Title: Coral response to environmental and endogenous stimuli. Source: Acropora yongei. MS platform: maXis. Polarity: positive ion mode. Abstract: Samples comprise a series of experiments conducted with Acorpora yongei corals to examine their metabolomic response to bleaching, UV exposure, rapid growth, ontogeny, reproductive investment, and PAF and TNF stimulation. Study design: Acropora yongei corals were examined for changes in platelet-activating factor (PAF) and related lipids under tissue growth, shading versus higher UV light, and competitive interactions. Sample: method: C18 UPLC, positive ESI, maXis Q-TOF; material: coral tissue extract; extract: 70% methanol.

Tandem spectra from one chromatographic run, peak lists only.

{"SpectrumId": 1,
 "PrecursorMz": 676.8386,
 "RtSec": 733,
 "mz": [153.0512,158.9676,197.9726,200.9548,221.1025,226.9520,242.9295,243.9532,265.9679,268.9432,270.9797,310.9303,336.9321,362.9355,385.2007,404.9161,573.5209,673.6180],
 "intensity": [163,209,122,540,120,1000,191,140,315,224,354,142,634,145,135,137,132,125]}

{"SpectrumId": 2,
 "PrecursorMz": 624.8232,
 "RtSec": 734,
 "mz": [90.9855,158.9651,200.9519,216.9256,218.9199,226.8896,226.9510,228.9628,243.9407,294.9341,309.9975,350.9388,352.9002,354.8943,362.9274,551.3207,557.8304,570.8741],
 "intensity": [147,149,251,686,309,167,1000,170,137,256,137,134,246,187,225,175,157,132]}

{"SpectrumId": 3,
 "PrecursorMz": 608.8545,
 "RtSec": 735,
 "mz": [129.9848,158.9635,175.9566,197.9781,200.9530,226.9495,236.1370,239.9691,266.9728,270.9812,271.9819,299.1202,310.9339,321.1333,321.2010,336.9225,362.9551,541.3707],
 "intensity": [149,230,162,204,1000,527,184,152,324,188,152,168,184,162,184,414,165,194]}

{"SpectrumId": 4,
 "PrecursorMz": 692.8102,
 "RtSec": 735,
 "mz": [158.9606,216.9250,217.9445,226.9520,256.0163,277.1459,294.9429,336.9379,340.9816,352.9016,362.9272,378.9068,404.9193,420.8907,430.9118,447.9109,472.9041,690.5062],
 "intensity": [137,381,171,1000,163,158,241,150,166,194,241,148,150,218,135,142,140,267]}

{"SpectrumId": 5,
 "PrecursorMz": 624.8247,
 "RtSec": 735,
 "mz": [135.0130,150.1280,158.9666,216.9243,226.9531,241.1018,294.9438,310.9022,320.8623,336.9415,352.8988,353.9240,354.8986,362.9271,375.2818,401.9328,420.8779,551.9002],
 "intensity": [164,134,147,196,1000,130,147,125,183,117,285,132,234,281,134,134,179,115]}

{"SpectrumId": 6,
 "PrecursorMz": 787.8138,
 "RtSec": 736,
 "mz": [158.9646,200.9512,226.9534,243.9388,277.1758,294.9364,311.0847,362.9246,378.9076,430.9088,437.1933,447.9030,591.3053,593.8341,655.8750,693.8447,707.5732,737.6695],
 "intensity": [113,115,1000,117,141,294,123,312,273,160,102,169,123,117,106,104,130,104]}

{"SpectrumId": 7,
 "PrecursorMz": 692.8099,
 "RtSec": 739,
 "mz": [107.9684,129.9894,136.0069,200.9492,216.9240,218.9208,226.9523,277.0996,284.9075,333.2935,336.9295,352.8972,423.8889,430.9118,562.4558,570.8742,690.5881,690.6440],
 "intensity": [153,150,176,240,819,306,1000,148,189,145,153,206,181,206,181,145,150,161]}

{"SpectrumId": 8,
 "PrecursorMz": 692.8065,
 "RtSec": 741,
 "mz": [158.9625,216.9224,226.9524,242.9227,265.9558,265.9818,268.9656,270.9681,294.9378,320.2126,336.9299,352.7105,354.8891,362.9281,404.9159,420.8813,430.9054,503.8946],
 "intensity": [132,374,1000,171,247,145,142,153,160,140,254,137,188,244,173,196,163,135]}

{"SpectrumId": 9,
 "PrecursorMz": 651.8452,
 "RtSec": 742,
 "mz": [129.9825,135.0037,158.9635,200.9551,220.9101,226.9539,242.9253,243.9401,294.9376,313.9836,337.1228,354.8979,362.9312,378.9222,379.9171,452.2172,482.2789,483.1753],
 "intensity": [78,97,364,119,107,1000,82,262,87,80,80,139,85,120,144,78,94,85]}

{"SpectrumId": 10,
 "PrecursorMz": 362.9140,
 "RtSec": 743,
 "mz": [90.9770,158.9669,160.9686,226.9549,229.1772,230.0580,231.0641,232.0540,232.0656,240.0639,241.9190,256.1730,263.1447,297.0937,347.1806,358.6731,361.1990,361.2330],
 "intensity": [174,1000,147,282,115,318,88,153,132,135,100,94,141,106,121,53,97,103]}

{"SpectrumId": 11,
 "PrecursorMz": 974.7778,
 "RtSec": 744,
 "mz": [158.9666,226.9523,244.9464,294.9344,362.9303,420.8877,430.9224,431.9304,452.2693,498.9014,566.8900,634.8770,702.8732,703.8347,744.8888,770.8815,840.8494,974.7856],
 "intensity": [166,834,208,169,510,166,956,158,175,1000,756,565,177,155,177,191,163,199]}

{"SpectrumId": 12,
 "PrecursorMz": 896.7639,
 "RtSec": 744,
 "mz": [226.9515,294.9297,355.0339,362.9245,404.9157,420.8870,420.9537,421.9131,430.9107,430.9791,472.9088,474.9311,485.9191,488.8799,490.8669,498.9112,556.8695,624.8485],
 "intensity": [1000,147,167,204,209,330,170,165,372,147,243,147,191,157,149,288,257,157]}

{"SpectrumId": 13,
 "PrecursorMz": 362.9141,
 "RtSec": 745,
 "mz": [90.9768,119.0851,148.1185,158.9665,226.9530,230.0637,231.0669,232.0421,232.0663,242.0543,270.2162,273.2145,305.2266,318.1877,334.2829,361.2630],
 "intensity": [193,151,133,1000,318,315,142,166,92,151,142,95,157,125,101,101]}

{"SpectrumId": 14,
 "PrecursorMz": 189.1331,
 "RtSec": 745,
 "mz": [72.9812,106.9041,115.0521,132.0820,134.0967,135.1024,144.0773,145.0943,149.1202,150.1283,157.0885,159.1129,173.1080,174.1201,174.2084,186.0908],
 "intensity": [108,128,225,145,823,162,134,122,1000,145,140,179,160,279,48,100]}

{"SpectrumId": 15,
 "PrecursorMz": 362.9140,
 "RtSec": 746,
 "mz": [90.9767,148.1163,156.9466,158.9654,160.9940,179.1394,196.1825,226.9533,230.0568,231.0582,232.0618,242.0554,250.1664,277.1436,304.1988,343.9881,344.4275],
 "intensity": [371,165,133,1000,102,171,171,152,114,114,251,86,117,152,194,57,127]}

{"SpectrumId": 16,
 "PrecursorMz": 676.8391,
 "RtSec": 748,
 "mz": [158.9586,200.9535,210.0090,216.9350,226.9518,242.9223,247.0840,265.9658,268.9463,336.9281,362.9266,393.2297,401.9511,404.9152,430.9117,445.8705,542.9065,655.0801],
 "intensity": [232,435,214,306,863,225,247,351,288,900,314,221,225,1000,273,336,295,232]}

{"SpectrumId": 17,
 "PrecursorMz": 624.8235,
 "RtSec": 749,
 "mz": [135.0034,137.0576,158.9643,200.9496,209.0722,216.9226,218.9220,226.9520,245.1103,265.9660,267.1227,284.9165,285.9239,293.1741,294.9433,336.9188,352.9017,606.4010],
 "intensity": [231,231,184,425,177,1000,445,980,187,237,184,217,207,221,251,378,268,181]}

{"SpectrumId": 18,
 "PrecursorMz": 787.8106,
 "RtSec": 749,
 "mz": [135.0011,158.9688,226.9537,294.9419,310.9301,336.9367,352.8979,355.9252,362.9232,378.9089,404.9168,430.9118,431.9180,446.8893,447.1015,448.9128,469.9111,472.9069],
 "intensity": [180,500,1000,323,231,294,339,187,547,247,313,301,323,323,184,225,335,272]}

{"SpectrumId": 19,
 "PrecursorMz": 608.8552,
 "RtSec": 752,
 "mz": [132.9900,158.9644,187.1477,197.9746,200.9522,220.7442,226.9533,243.9433,250.1619,259.1428,265.9638,294.9455,310.9332,336.9258,363.4438,430.9194,441.0501,490.8692],
 "intensity": [83,108,108,106,1000,91,349,121,108,84,143,108,93,207,96,83,93,89]}

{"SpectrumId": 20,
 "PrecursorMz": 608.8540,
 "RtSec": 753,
 "mz": [158.9613,159.9725,200.9533,226.9549,251.1299,265.9624,267.9667,268.9609,270.9818,294.9381,336.9275,378.9025,391.2122,404.9141,447.9033,529.8752,606.4277,606.8884],
 "intensity": [141,138,990,302,159,292,126,146,249,133,1000,146,179,344,144,131,190,161]}

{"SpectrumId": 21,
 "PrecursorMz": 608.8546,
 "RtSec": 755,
 "mz": [158.9667,200.9515,226.9497,238.9472,265.9654,268.9601,271.9783,329.2446,336.9292,362.9148,363.9273,401.9414,404.9199,405.9247,430.9111,540.8906,542.9058,582.8346],
 "intensity": [395,1000,591,164,199,178,196,152,836,161,161,152,421,152,181,170,164,161]}

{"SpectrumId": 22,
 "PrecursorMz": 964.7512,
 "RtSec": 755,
 "mz": [158.9630,178.0302,220.1039,226.9533,362.9272,421.9067,430.9153,446.8975,488.8751,556.8629,557.8741,578.9063,583.8776,624.8439,625.8369,694.8420,702.8712,948.8271],
 "intensity": [417,199,173,1000,341,177,397,224,271,243,221,189,183,278,183,230,183,199]}

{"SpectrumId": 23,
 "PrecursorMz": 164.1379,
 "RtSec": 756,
 "mz": [94.0671,103.0669,106.0665,108.0785,117.0614,120.0826,121.0869,122.0574,132.0927,133.0896,134.0985,135.1055,136.1068,146.0986,147.0966,148.1129,149.1214,150.1227],
 "intensity": [66,66,110,64,72,276,71,66,72,61,877,1000,78,92,85,225,290,124]}

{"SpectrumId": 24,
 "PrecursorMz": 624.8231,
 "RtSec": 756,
 "mz": [158.9668,200.9507,216.9266,218.9248,226.9544,227.9547,270.9882,291.2371,305.2380,336.9219,386.1797,409.1517,410.8482,423.1986,434.8932,481.9056,527.3926,621.5391],
 "intensity": [505,199,526,349,1000,209,146,153,146,333,187,178,293,150,156,150,212,259]}

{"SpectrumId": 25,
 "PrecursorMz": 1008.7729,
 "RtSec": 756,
 "mz": [158.9653,226.9535,266.9717,294.9406,306.2332,362.9305,390.9539,430.9119,439.7458,498.9047,559.0135,599.1788,600.8314,634.9022,635.8854,669.8868,702.8538,736.8212],
 "intensity": [149,1000,149,203,169,172,166,556,149,401,198,175,155,183,238,143,178,172]}

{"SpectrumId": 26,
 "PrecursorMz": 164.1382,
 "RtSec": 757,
 "mz": [103.0765,107.0831,119.0744,120.0801,120.1057,121.0902,130.0711,134.0972,135.1047,136.1077,137.1116,146.0763,146.1004,147.0971,148.1112,149.1214,150.1223,151.1051],
 "intensity": [73,85,55,134,75,203,77,607,1000,111,50,56,61,119,287,252,62,71]}

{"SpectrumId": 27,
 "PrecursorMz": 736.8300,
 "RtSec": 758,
 "mz": [158.9627,226.9521,256.9567,294.9359,356.9332,362.9266,394.8971,408.8683,410.8586,430.9133,488.8574,557.8354,566.8954,583.9054,617.5439,634.8713,665.5620,693.9291],
 "intensity": [612,1000,157,288,168,234,134,142,145,339,137,177,248,142,140,177,148,140]}

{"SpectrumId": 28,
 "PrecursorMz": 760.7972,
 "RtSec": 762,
 "mz": [158.9619,200.9490,216.9254,226.9552,265.9725,268.9342,294.9415,352.8939,353.0849,355.0172,363.9332,378.9136,394.8762,420.9006,421.8906,430.9044,720.2802,757.6648],
 "intensity": [221,197,182,1000,149,132,187,234,142,134,132,256,147,182,144,373,149,137]}

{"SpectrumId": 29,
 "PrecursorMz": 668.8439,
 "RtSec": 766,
 "mz": [158.9653,215.0451,226.9527,235.1010,235.1345,243.9452,301.1365,362.9270,395.1769,396.8828,429.0911,430.9159,462.8842,463.2225,530.8727,566.8824,634.8720,635.9213],
 "intensity": [203,176,1000,176,189,216,182,466,182,284,179,382,206,206,182,388,260,179]}

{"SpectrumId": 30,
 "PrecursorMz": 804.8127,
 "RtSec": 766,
 "mz": [90.9769,158.9659,226.9511,302.2046,362.9258,363.9295,379.0029,420.9103,430.9126,464.8645,498.9043,500.9024,532.8723,566.8795,598.8289,702.8799,770.8559,771.8761],
 "intensity": [168,297,1000,177,469,168,159,153,538,162,276,156,165,180,162,237,177,180]}
